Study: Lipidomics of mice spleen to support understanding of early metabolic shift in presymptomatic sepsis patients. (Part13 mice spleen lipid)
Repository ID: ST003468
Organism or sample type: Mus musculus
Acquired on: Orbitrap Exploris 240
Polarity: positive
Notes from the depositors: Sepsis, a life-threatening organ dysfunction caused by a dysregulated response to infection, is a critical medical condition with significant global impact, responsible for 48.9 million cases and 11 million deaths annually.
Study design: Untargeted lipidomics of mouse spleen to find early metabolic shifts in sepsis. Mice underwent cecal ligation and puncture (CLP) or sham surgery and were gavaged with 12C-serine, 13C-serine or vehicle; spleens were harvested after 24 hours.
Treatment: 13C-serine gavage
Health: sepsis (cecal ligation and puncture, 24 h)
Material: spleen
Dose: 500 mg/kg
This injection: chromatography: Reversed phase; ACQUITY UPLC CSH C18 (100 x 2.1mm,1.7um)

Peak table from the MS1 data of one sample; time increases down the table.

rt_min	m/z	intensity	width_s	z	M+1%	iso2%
13.67	1044.222	1.9e5	10	-	-	-
13.68	651.532	2.3e6	3	1	43	-
13.68	646.577	1.7e6	4	1	55	13
13.68	1133.274	1.2e6	3	-	-	-
13.68	629.551	1.2e6	3	1	43	-
13.68	723.532	1.0e6	60	-	-	-
13.68	1132.275	9.9e5	5	-	-	-
13.68	667.505	8.4e5	3	-	-	-
13.68	1220.039	6.1e5	3	1	68	-
13.68	892.743	5.4e5	3	-	-	-
13.68	682.486	3.6e5	16	-	-	-
13.70	1442.256	1.4e6	4	1	130	-
13.70	852.685	4.8e5	5	1	60	-
13.70	1186.018	3.8e5	3	-	-	-
13.70	674.608	3.4e5	3	-	-	-
13.70	882.698	2.4e5	5	1	58	-
13.70	828.647	2.4e5	10	-	-	-
13.71	842.664	2.4e6	6	1	53	19
13.71	1386.193	1.9e6	6	1	125	-
13.71	756.591	5.8e5	7	1	46	-
13.71	839.700	5.4e5	4	1	54	-
13.71	1428.235	3.0e5	3	1	106	-
13.71	1414.224	2.9e5	6	1	120	-
13.72	617.512	2.1e6	4	1	39	9
13.72	612.557	1.4e6	4	1	46	-
13.72	782.607	1.1e6	4	1	47	-
13.72	633.485	8.5e5	4	1	45	-
13.72	804.588	2.3e5	3	-	-	-
13.72	1269.250	2.2e5	4	-	-	-
13.73	771.638	3.0e5	4	-	-	-
13.73	808.622	2.6e5	5	-	-	-
13.74	704.619	6.9e5	3	1	55	-
13.74	1338.185	5.0e5	3	1	127	-
13.74	613.462	4.7e5	3	-	-	-
13.74	979.354	2.9e5	3	-	-	-
13.74	533.279	2.1e5	9	-	-	-
13.74	645.545	1.9e5	3	-	-	-
13.75	950.324	1.5e6	3	1	89	-
13.75	1324.172	8.8e5	3	1	125	-
13.75	964.336	5.3e5	4	-	-	-
